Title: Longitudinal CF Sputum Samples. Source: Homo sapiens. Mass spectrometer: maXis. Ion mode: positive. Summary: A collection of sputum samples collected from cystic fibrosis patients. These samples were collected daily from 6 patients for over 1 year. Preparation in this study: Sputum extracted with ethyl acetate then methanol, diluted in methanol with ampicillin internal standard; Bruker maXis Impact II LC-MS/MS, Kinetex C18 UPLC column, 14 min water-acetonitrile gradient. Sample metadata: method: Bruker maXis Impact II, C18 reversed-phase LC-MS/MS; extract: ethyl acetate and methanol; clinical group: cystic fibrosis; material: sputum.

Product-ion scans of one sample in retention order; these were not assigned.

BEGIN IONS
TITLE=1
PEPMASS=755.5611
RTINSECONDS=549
184.073 100
339.287 2
361.272 2
362.282 2
363.278 2
END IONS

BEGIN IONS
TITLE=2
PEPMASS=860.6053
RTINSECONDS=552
85.104 2
146.980 2
184.073 100
184.143 2
185.075 13
186.072 4
222.088 3
390.294 2
473.337 3
520.502 3
603.535 8
658.507 2
664.486 2
675.526 6
676.680 2
721.652 2
731.508 3
732.552 3
799.533 6
806.575 3
817.727 3
856.690 3
857.575 6
857.716 4
858.600 16
858.728 5
END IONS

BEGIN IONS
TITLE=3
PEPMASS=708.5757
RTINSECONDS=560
184.073 100
185.076 26
186.077 11
END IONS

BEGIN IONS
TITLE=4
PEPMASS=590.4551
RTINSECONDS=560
86.092 4
104.109 45
105.110 11
106.059 5
109.104 4
124.999 14
151.016 4
181.025 13
184.073 59
240.101 18
411.371 5
529.344 4
586.971 5
588.551 5
590.456 100
END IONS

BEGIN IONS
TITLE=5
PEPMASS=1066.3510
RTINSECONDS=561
138.051 5
184.073 33
620.490 4
703.488 4
703.577 100
704.579 36
705.573 12
725.554 56
725.809 5
726.573 17
727.560 9
819.596 4
1062.784 4
1064.749 4
END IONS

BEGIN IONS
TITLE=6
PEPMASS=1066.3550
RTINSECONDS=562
184.071 41
185.074 6
390.286 4
502.286 4
562.568 5
701.553 4
703.574 100
704.576 36
705.574 12
715.538 4
725.558 67
726.577 22
728.559 6
739.543 4
740.560 4
1041.638 5
1051.582 5
END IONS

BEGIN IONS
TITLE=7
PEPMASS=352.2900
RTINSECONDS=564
88.075 5
93.070 3
105.070 4
125.000 12
184.073 100
185.075 6
233.086 4
256.284 4
264.267 98
265.267 25
266.274 9
272.145 3
350.187 4
END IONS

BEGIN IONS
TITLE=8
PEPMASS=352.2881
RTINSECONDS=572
93.069 6
95.087 5
109.100 12
116.110 5
125.002 11
147.114 6
184.073 82
219.106 4
223.225 5
264.268 100
265.267 17
266.270 4
294.127 6
338.183 4
350.208 5
END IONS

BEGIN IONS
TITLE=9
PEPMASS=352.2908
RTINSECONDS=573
95.083 7
96.080 7
98.981 4
104.107 4
137.065 5
184.073 100
184.136 6
185.083 5
186.076 10
236.236 7
256.261 11
264.267 98
265.270 27
END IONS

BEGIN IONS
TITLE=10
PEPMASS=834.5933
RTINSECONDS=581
146.980 3
184.073 100
185.075 4
236.238 14
237.242 3
264.268 19
265.268 4
282.277 3
474.466 7
475.466 2
492.477 38
493.479 16
510.492 2
649.521 3
773.509 5
774.509 3
816.583 7
817.583 4
832.581 11
834.592 3
END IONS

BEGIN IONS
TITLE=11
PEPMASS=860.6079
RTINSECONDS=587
109.101 3
133.085 7
164.998 2
175.144 2
177.118 4
184.074 85
185.073 7
189.152 2
250.250 5
262.253 72
263.258 14
264.273 5
280.264 10
283.989 2
309.194 4
341.349 3
366.174 3
385.370 3
488.483 7
500.486 25
501.493 6
502.492 6
518.491 100
518.609 3
519.493 46
555.495 3
673.506 4
680.547 5
744.584 6
792.580 3
799.513 7
842.604 25
843.605 11
844.611 4
857.711 6
858.592 10
END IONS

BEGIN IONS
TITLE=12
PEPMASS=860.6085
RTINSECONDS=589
133.087 4
159.097 3
177.116 3
184.073 66
185.077 7
205.150 3
262.249 46
263.255 14
264.273 6
280.262 9
282.280 3
488.491 4
500.479 29
501.485 7
502.484 4
517.293 4
518.494 100
519.496 31
520.499 12
521.510 4
536.497 3
604.532 4
675.527 8
676.539 5
677.511 3
680.556 4
681.546 4
725.553 4
776.547 3
799.516 3
800.531 6
842.598 13
843.614 11
856.705 4
857.717 3
858.589 6
END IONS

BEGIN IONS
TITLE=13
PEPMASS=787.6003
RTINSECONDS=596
184.072 100
185.075 12
186.078 4
603.532 3
605.549 8
649.519 3
731.492 2
732.502 2
733.517 3
783.573 26
784.577 25
785.589 14
787.606 10
END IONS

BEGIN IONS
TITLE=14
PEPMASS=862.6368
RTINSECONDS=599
86.099 6
125.005 5
146.979 11
184.074 100
185.076 9
188.103 5
197.080 7
254.244 4
264.267 11
265.270 4
289.287 7
305.987 4
315.020 5
338.009 5
518.496 6
533.298 6
566.236 4
675.531 6
676.568 4
734.505 4
746.614 5
760.595 4
781.555 5
794.505 4
797.524 4
799.521 12
800.533 8
801.516 6
802.550 4
858.593 9
859.601 18
860.601 11
END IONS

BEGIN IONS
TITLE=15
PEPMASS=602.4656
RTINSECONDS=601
121.099 9
177.110 10
465.446 9
515.924 7
602.465 100
END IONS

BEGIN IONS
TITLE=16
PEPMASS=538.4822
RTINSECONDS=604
227.129 4
254.240 4
257.159 7
281.302 8
282.280 100
283.284 16
283.316 5
299.302 20
300.322 5
309.327 5
367.306 8
519.515 7
538.480 24
END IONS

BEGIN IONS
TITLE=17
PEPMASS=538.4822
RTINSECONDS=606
281.286 5
282.277 100
283.279 17
284.278 8
299.308 18
300.304 6
325.230 4
368.308 4
381.307 4
389.297 4
479.413 3
482.428 6
522.522 5
536.607 4
END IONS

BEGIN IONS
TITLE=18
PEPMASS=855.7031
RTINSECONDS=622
174.070 3
184.073 100
184.117 4
185.068 4
186.074 4
305.985 4
489.236 5
671.517 4
673.512 6
674.524 5
782.546 4
783.573 7
784.568 3
797.500 4
811.603 3
852.662 4
855.711 8
END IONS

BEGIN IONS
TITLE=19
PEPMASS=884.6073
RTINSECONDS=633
119.088 8
184.073 23
330.248 7
391.213 6
663.313 5
818.648 6
819.945 5
881.598 5
882.485 4
884.605 100
END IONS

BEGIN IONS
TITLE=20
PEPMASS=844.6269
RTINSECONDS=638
159.116 5
184.072 100
185.072 7
230.198 6
282.992 6
359.285 5
375.251 6
400.070 6
530.356 5
641.532 6
754.521 6
787.598 6
789.576 7
842.638 8
844.623 18
END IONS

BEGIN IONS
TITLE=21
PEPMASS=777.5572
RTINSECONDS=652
86.098 5
87.105 3
91.054 4
146.981 62
184.073 100
185.076 11
186.082 6
361.278 7
362.295 3
385.281 5
386.281 4
387.282 8
389.300 3
391.282 4
409.383 2
465.248 4
478.332 5
575.508 25
576.504 8
577.528 6
597.484 82
597.621 3
598.489 22
599.498 19
637.553 3
639.576 3
707.493 3
717.464 3
721.478 79
722.480 24
723.489 16
731.494 2
774.634 14
775.519 2
775.580 3
775.656 3
END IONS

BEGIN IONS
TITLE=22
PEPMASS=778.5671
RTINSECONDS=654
109.114 2
123.117 3
146.981 96
164.992 5
175.155 3
177.164 3
184.072 95
185.072 6
215.167 3
239.243 5
341.335 2
361.276 5
387.292 3
390.309 3
441.242 4
465.239 8
478.330 5
500.305 3
504.351 3
524.299 3
575.504 35
576.511 9
577.517 26
597.485 83
598.486 33
599.498 46
599.576 4
600.521 4
635.554 5
638.552 4
721.477 100
722.481 39
723.491 58
724.498 7
774.633 5
775.546 4
END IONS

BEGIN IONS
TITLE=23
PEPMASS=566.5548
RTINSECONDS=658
109.097 4
203.098 7
236.239 33
252.275 13
253.271 5
254.249 6
264.270 100
265.268 20
282.280 41
283.284 13
310.308 11
319.182 5
327.338 10
548.533 7
564.603 8
END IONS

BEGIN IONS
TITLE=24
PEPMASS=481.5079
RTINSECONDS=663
177.096 5
179.112 6
186.224 24
207.099 5
214.246 5
223.135 5
225.192 6
242.280 24
270.316 16
279.162 6
307.189 5
310.178 6
339.298 5
392.245 6
461.267 5
481.510 100
END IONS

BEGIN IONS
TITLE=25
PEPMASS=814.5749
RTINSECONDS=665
184.070 100
184.115 5
185.081 6
337.271 4
502.331 4
621.394 4
629.548 3
644.533 5
752.512 3
754.543 4
756.517 6
757.521 8
757.575 5
758.530 5
758.574 4
759.512 6
795.680 5
810.603 29
811.609 20
811.977 3
812.529 7
812.606 25
812.690 3
814.578 24
END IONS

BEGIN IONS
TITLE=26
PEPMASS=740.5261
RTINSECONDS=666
125.000 4
184.073 100
185.073 6
186.080 5
203.180 5
313.277 4
361.271 13
362.276 3
378.277 2
597.525 3
599.507 18
600.512 7
601.512 2
681.475 3
737.573 3
END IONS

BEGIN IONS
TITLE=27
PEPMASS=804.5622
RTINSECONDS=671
86.098 5
91.054 8
142.021 6
146.982 70
147.011 8
162.958 6
164.993 4
184.074 100
185.072 5
265.255 14
275.269 5
304.235 4
335.180 4
361.332 4
385.281 5
441.236 5
467.252 5
525.297 5
601.522 6
602.533 13
603.526 13
621.486 9
622.493 5
623.499 77
624.511 20
625.514 32
744.498 5
745.474 15
745.521 8
746.493 5
747.491 70
748.502 21
749.507 36
750.514 5
801.562 6
804.551 13
END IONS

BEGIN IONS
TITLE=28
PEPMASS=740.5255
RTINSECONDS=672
175.146 3
184.072 100
185.076 9
187.083 2
313.270 6
361.270 13
362.271 2
378.273 2
379.281 3
599.502 15
600.504 3
601.527 2
602.519 4
681.484 4
END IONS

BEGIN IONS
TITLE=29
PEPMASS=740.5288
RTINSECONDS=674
104.109 3
107.084 3
109.101 3
131.090 2
146.988 3
166.157 3
184.073 100
185.077 14
186.079 6
193.194 2
203.174 6
269.232 2
313.268 10
330.283 2
361.271 14
362.275 7
362.312 2
368.287 3
378.271 3
597.511 3
598.534 3
599.507 14
599.681 2
600.504 3
718.993 2
737.573 3
END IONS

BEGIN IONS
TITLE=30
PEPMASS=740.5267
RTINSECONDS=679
123.119 2
125.000 5
184.072 100
185.074 5
186.078 5
203.177 3
307.112 4
313.272 4
314.281 2
330.285 2
337.272 2
361.272 11
378.275 5
452.311 3
599.509 12
600.502 4
600.566 2
601.520 3
END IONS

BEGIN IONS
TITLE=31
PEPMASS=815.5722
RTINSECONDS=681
83.085 7
99.043 3
146.984 12
147.989 6
184.072 100
184.115 6
185.079 4
187.143 4
342.296 3
555.351 3
572.466 3
606.553 3
629.560 3
633.540 3
652.647 3
754.531 3
755.496 9
756.507 10
756.608 3
757.499 4
758.540 7
759.520 6
760.545 4
811.627 4
812.611 4
813.631 6
815.574 9
END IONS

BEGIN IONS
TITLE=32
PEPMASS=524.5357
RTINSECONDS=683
85.030 7
140.114 5
153.129 8
158.147 9
184.072 8
223.088 5
243.207 7
251.130 8
256.224 7
256.261 22
257.273 15
268.118 5
268.297 100
269.304 16
282.288 6
286.309 15
287.306 8
359.303 5
365.159 6
411.373 7
463.334 7
506.533 10
522.590 9
END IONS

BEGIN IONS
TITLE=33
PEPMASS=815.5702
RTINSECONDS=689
120.969 3
135.115 5
146.981 8
147.984 3
164.010 3
184.072 100
185.081 8
186.078 6
269.246 6
289.299 3
335.257 6
606.531 4
609.532 4
611.530 4
612.554 3
613.577 5
629.550 3
632.520 7
637.552 5
671.504 3
676.512 4
755.496 14
756.500 7
756.563 3
757.510 12
758.518 9
758.574 3
759.527 9
760.574 3
782.549 4
800.559 3
809.582 4
811.583 8
812.605 8
813.705 4
815.576 6
END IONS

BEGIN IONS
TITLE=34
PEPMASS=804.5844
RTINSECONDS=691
86.096 16
121.115 4
146.983 85
165.000 11
177.112 6
181.161 4
184.072 47
206.060 4
261.160 4
265.250 5
361.263 7
446.340 5
562.530 4
583.315 4
601.513 25
602.502 5
603.537 19
619.510 4
623.502 83
624.495 34
625.517 39
655.871 5
744.498 5
745.499 7
746.513 6
747.491 100
748.492 44
749.506 50
749.629 6
750.509 5
784.573 4
801.582 6
801.703 7
802.579 6
802.681 6
804.580 10
END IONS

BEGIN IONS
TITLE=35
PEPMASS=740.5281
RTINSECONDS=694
124.997 5
127.000 3
129.072 3
134.090 3
138.104 3
184.073 100
185.084 9
186.082 6
189.163 4
191.178 4
203.175 3
245.188 3
251.164 3
280.290 4
293.277 3
294.296 3
311.256 5
313.267 4
361.269 20
362.273 3
378.275 6
421.232 3
455.281 4
556.505 4
560.492 3
599.508 16
600.502 3
601.509 3
668.504 3
680.460 3
681.493 7
684.528 3
736.556 3
737.441 3
737.568 7
738.560 5
END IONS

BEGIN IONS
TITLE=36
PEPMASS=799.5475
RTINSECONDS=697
120.962 6
146.981 8
162.959 3
178.132 5
184.073 100
184.153 5
185.081 11
195.006 7
248.240 4
339.288 4
383.210 3
385.289 4
387.292 4
416.293 4
461.269 4
462.259 4
468.399 3
487.225 4
523.220 3
564.458 3
599.538 4
624.511 3
652.602 5
728.633 3
729.586 5
755.503 6
757.516 4
759.524 3
765.514 3
780.536 3
786.577 4
795.747 5
796.516 9
796.613 13
797.531 3
797.623 7
END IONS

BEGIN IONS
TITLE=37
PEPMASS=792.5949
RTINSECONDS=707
83.086 7
93.066 4
105.068 5
124.997 4
164.010 4
184.073 100
185.078 15
186.081 11
194.997 4
354.296 4
418.335 6
558.267 4
607.496 4
623.507 7
640.513 3
651.542 4
723.490 4
733.529 4
747.521 5
780.591 7
792.584 11
END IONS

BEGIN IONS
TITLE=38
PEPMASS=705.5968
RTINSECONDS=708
184.073 100
185.077 10
297.272 6
338.270 10
END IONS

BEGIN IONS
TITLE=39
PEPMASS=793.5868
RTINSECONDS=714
86.096 3
111.122 3
146.980 12
147.072 2
184.072 100
185.072 5
526.322 2
587.536 4
603.537 2
609.514 4
651.537 3
652.529 2
654.548 4
730.494 5
733.515 11
734.507 2
747.494 3
783.581 3
789.553 2
789.623 2
790.521 3
793.591 7
END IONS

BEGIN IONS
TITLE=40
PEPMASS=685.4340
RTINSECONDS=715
184.069 13
195.124 6
197.075 9
197.112 7
297.280 10
331.153 6
485.401 6
489.338 6
545.459 8
575.489 5
627.426 8
681.890 5
685.429 100
END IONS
